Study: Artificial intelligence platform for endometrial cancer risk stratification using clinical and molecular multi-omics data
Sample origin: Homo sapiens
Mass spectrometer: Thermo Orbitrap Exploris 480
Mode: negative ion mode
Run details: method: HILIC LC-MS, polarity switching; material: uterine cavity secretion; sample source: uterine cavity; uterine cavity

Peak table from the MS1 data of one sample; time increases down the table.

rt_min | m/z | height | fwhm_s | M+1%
0.56 | 163.026 | 1.5e6 | 4 | -
0.57 | 227.108 | 5.1e6 | 4 | -
0.57 | 250.075 | 4.2e6 | 3 | -
0.57 | 473.218 | 3.7e6 | 4 | -
0.57 | 144.992 | 2.7e6 | 2 | -
0.57 | 528.178 | 1.8e6 | 3 | -
0.57 | 116.072 | 1.5e6 | 3 | -
0.57 | 145.052 | 1.2e6 | 5 | -
0.58 | 137.024 | 4.6e6 | 3 | -
0.58 | 236.060 | 4.0e6 | 3 | -
0.58 | 360.221 | 3.9e6 | 3 | -
0.58 | 292.122 | 2.7e6 | 3 | -
0.58 | 537.322 | 2.2e6 | 3 | -
0.58 | 348.221 | 1.8e6 | 3 | -
0.58 | 151.040 | 1.6e6 | 3 | -
0.58 | 138.020 | 1.6e6 | 3 | -
0.58 | 241.974 | 1.3e6 | 3 | -
0.59 | 476.279 | 5.4e6 | 4 | 28
0.59 | 251.114 | 5.3e6 | 3 | -
0.59 | 112.988 | 5.1e6 | 12 | -
0.59 | 136.040 | 3.1e6 | 4 | -
0.59 | 204.981 | 2.9e6 | 3 | -
0.59 | 381.374 | 2.4e6 | 3 | -
0.59 | 203.050 | 2.3e6 | 3 | -
0.59 | 157.996 | 2.2e6 | 4 | -
0.59 | 337.133 | 2.0e6 | 5 | -
0.59 | 233.057 | 1.7e6 | 3 | -
0.59 | 138.971 | 1.6e6 | 5 | -
0.59 | 143.036 | 1.5e6 | 3 | -
0.59 | 240.034 | 1.5e6 | 3 | -
0.59 | 352.216 | 1.4e6 | 3 | -
0.59 | 262.112 | 1.2e6 | 4 | -
0.59 | 177.042 | 8.8e5 | 3 | -
0.61 | 415.216 | 5.2e6 | 4 | 28
0.61 | 215.050 | 5.0e6 | 3 | -
0.61 | 334.206 | 3.3e6 | 3 | -
0.61 | 389.343 | 3.2e6 | 3 | -
0.61 | 107.050 | 3.2e6 | 3 | -
0.61 | 242.061 | 2.4e6 | 4 | -
0.61 | 761.524 | 2.3e6 | 4 | -
0.61 | 474.263 | 2.2e6 | 3 | -
0.61 | 320.190 | 2.2e6 | 3 | -
0.61 | 393.374 | 2.2e6 | 3 | -
0.61 | 149.061 | 2.2e6 | 4 | -
0.61 | 125.929 | 2.1e6 | 12 | -
0.61 | 137.011 | 1.8e6 | 3 | -
0.62 | 226.067 | 4.3e6 | 4 | -
0.62 | 353.343 | 4.0e6 | 4 | -
0.62 | 96.960 | 3.8e6 | 6 | -
0.62 | 96.168 | 3.7e6 | 2 | -
0.62 | 280.051 | 3.6e6 | 4 | -
0.62 | 391.359 | 3.2e6 | 4 | -
0.62 | 212.039 | 3.0e6 | 3 | -
0.62 | 201.034 | 2.7e6 | 5 | -
0.62 | 443.175 | 2.6e6 | 4 | -
0.62 | 96.280 | 2.0e6 | 2 | -
0.62 | 222.992 | 1.3e6 | 3 | -
0.62 | 789.507 | 9.3e5 | 3 | -
0.62 | 246.027 | 8.9e5 | 4 | -
0.63 | 182.046 | 5.1e6 | 3 | -
0.63 | 312.823 | 4.7e6 | 12 | -
0.63 | 839.486 | 4.2e6 | 2 | -
0.63 | 471.113 | 2.8e6 | 5 | -
0.63 | 487.087 | 2.1e6 | 4 | -
0.64 | 90.835 | 5.5e6 | 3 | -
0.64 | 335.296 | 5.3e6 | 3 | -
0.64 | 114.020 | 3.9e6 | 5 | -
0.64 | 112.955 | 3.4e6 | 7 | -
0.64 | 91.170 | 3.3e6 | 2 | -
0.64 | 325.311 | 1.6e6 | 3 | -
0.65 | 258.008 | 5.4e6 | 3 | -
0.65 | 191.075 | 4.7e6 | 3 | -
0.65 | 88.392 | 3.1e6 | 3 | -
0.65 | 357.109 | 3.0e6 | 3 | -
0.65 | 153.982 | 3.0e6 | 8 | -
0.66 | 297.280 | 4.9e6 | 2 | -
0.66 | 227.108 | 4.1e6 | 5 | -
0.66 | 295.264 | 4.0e6 | 3 | -
0.66 | 232.011 | 2.8e6 | 12 | -
0.67 | 85.725 | 4.6e6 | 3 | -
0.68 | 395.353 | 2.5e6 | 3 | -
0.70 | 355.262 | 4.5e6 | 7 | -
0.70 | 136.991 | 3.2e6 | 4 | -
0.71 | 240.083 | 5.0e6 | 3 | -
0.71 | 218.049 | 4.9e6 | 7 | -
0.71 | 194.997 | 1.7e6 | 4 | -
0.73 | 233.067 | 4.8e6 | 4 | -
0.75 | 319.228 | 4.7e6 | 7 | -
0.75 | 203.013 | 4.1e6 | 3 | -
0.76 | 531.442 | 5.2e6 | 2 | -
0.76 | 241.181 | 4.9e6 | 2 | -
0.76 | 274.039 | 4.7e6 | 3 | -
0.76 | 239.165 | 4.4e6 | 5 | -
0.76 | 477.395 | 4.0e6 | 3 | -
0.76 | 312.254 | 2.7e6 | 3 | -
0.76 | 861.579 | 2.3e6 | 3 | -
0.76 | 335.223 | 2.0e6 | 4 | -
0.77 | 535.402 | 5.3e6 | 2 | -
0.77 | 433.332 | 5.1e6 | 3 | -
0.77 | 431.317 | 4.6e6 | 2 | -
0.77 | 315.254 | 4.4e6 | 3 | -
0.77 | 211.134 | 4.2e6 | 2 | -
0.77 | 253.144 | 4.0e6 | 2 | -
0.77 | 443.317 | 3.8e6 | 2 | -
0.77 | 200.093 | 3.7e6 | 3 | -
0.77 | 579.499 | 3.5e6 | 2 | -
0.77 | 435.348 | 3.2e6 | 3 | -
0.77 | 365.269 | 3.1e6 | 3 | -
0.77 | 571.437 | 3.0e6 | 3 | -
0.77 | 313.239 | 2.9e6 | 2 | -
0.77 | 619.518 | 2.8e6 | 3 | -
0.77 | 215.165 | 2.8e6 | 3 | -
0.77 | 142.087 | 2.6e6 | 2 | -
0.77 | 551.468 | 2.3e6 | 3 | -
0.77 | 129.032 | 1.8e6 | 5 | -
0.78 | 772.526 | 5.5e6 | 4 | -
0.78 | 794.571 | 5.3e6 | 2 | 46
0.78 | 808.514 | 4.3e6 | 5 | -
0.78 | 429.301 | 4.1e6 | 4 | -
0.78 | 791.542 | 4.1e6 | 2 | -
0.78 | 862.480 | 3.9e6 | 2 | 46
0.78 | 838.560 | 3.8e6 | 3 | -
0.78 | 814.560 | 3.7e6 | 2 | -
0.78 | 327.181 | 3.6e6 | 5 | -
0.78 | 325.250 | 3.4e6 | 3 | -
0.78 | 836.480 | 3.2e6 | 3 | -
0.78 | 774.540 | 3.1e6 | 4 | -
0.78 | 832.513 | 3.1e6 | 3 | -
0.78 | 860.482 | 3.0e6 | 3 | -
0.78 | 854.498 | 3.0e6 | 2 | -
0.78 | 351.218 | 2.4e6 | 2 | -
0.78 | 824.583 | 2.4e6 | 2 | -
0.78 | 128.072 | 2.3e6 | 2 | -
0.78 | 838.481 | 2.3e6 | 3 | -
0.78 | 714.507 | 1.9e6 | 3 | -
0.78 | 884.480 | 1.3e6 | 5 | -
0.79 | 78.916 | 2.0e6 | 7 | -
0.80 | 883.534 | 3.6e6 | 3 | -
0.80 | 121.041 | 1.4e6 | 3 | -
0.80 | 881.518 | 1.2e6 | 3 | -
0.80 | 114.020 | 9.9e5 | 5 | -
0.81 | 328.237 | 2.5e6 | 6 | -
0.81 | 307.265 | 1.4e6 | 7 | -
0.81 | 857.517 | 1.2e6 | 3 | -
0.81 | 305.239 | 1.1e6 | 5 | -
0.81 | 278.221 | 9.9e5 | 8 | -
0.81 | 343.995 | 8.6e5 | 15 | -
0.81 | 283.244 | 7.4e5 | 4 | -
0.81 | 267.233 | 7.0e5 | 4 | -
0.81 | 277.166 | 6.8e5 | 4 | -
0.82 | 180.842 | 3.4e6 | 7 | -
0.82 | 178.844 | 3.3e6 | 10 | -
0.82 | 100.004 | 2.5e6 | 15 | -
0.82 | 96.960 | 2.3e6 | 11 | -
0.82 | 337.236 | 2.3e6 | 8 | 25
0.82 | 78.922 | 1.9e6 | 5 | -
0.82 | 306.252 | 1.7e6 | 8 | -
0.82 | 301.217 | 1.6e6 | 7 | -
0.82 | 255.250 | 1.1e6 | 5 | -
0.82 | 288.738 | 1.1e6 | 7 | -
0.82 | 367.159 | 1.0e6 | 11 | -
0.82 | 361.237 | 9.7e5 | 9 | -
0.82 | 591.510 | 9.4e5 | 3 | -
0.82 | 225.070 | 8.4e5 | 6 | -
0.82 | 385.236 | 8.2e5 | 6 | -
0.82 | 255.219 | 6.7e5 | 4 | -
0.82 | 906.609 | 6.1e5 | 8 | -
0.82 | 819.516 | 6.0e5 | 8 | -
0.82 | 99.926 | 4.5e5 | 5 | -
0.84 | 182.825 | 2.3e6 | 5 | -
0.84 | 185.013 | 1.8e6 | 10 | -
0.84 | 565.495 | 1.7e6 | 7 | 44
0.84 | 225.186 | 1.3e6 | 7 | -
0.84 | 363.252 | 1.3e6 | 4 | -
0.84 | 284.742 | 1.2e6 | 6 | -
0.84 | 184.823 | 9.9e5 | 5 | -
0.84 | 180.827 | 9.5e5 | 5 | -
0.84 | 233.060 | 8.5e5 | 7 | -
0.84 | 474.263 | 8.0e5 | 52 | -
0.84 | 198.799 | 7.6e5 | 3 | -
0.84 | 185.155 | 7.0e5 | 7 | -
0.85 | 78.916 | 1.7e6 | 7 | -
0.85 | 387.185 | 1.2e6 | 3 | -
0.85 | 112.955 | 1.1e6 | 30 | -
0.85 | 198.041 | 8.1e5 | 8 | -
0.85 | 533.144 | 7.7e5 | 6 | -
0.85 | 78.923 | 7.6e5 | 3 | -
0.85 | 240.900 | 6.4e5 | 4 | -
0.85 | 385.170 | 5.7e5 | 3 | -
0.85 | 247.073 | 5.6e5 | 3 | -
0.85 | 533.456 | 4.9e5 | 5 | -
0.86 | 246.075 | 5.1e6 | 6 | 27
0.86 | 284.223 | 1.1e6 | 6 | -
0.86 | 172.991 | 1.1e6 | 17 | -
0.86 | 229.039 | 9.6e5 | 10 | -
0.86 | 397.169 | 7.8e5 | 8 | -
0.86 | 910.618 | 6.8e5 | 5 | -
0.86 | 311.296 | 6.8e5 | 8 | -
0.87 | 211.059 | 1.1e6 | 9 | -
0.87 | 186.006 | 8.9e5 | 11 | -
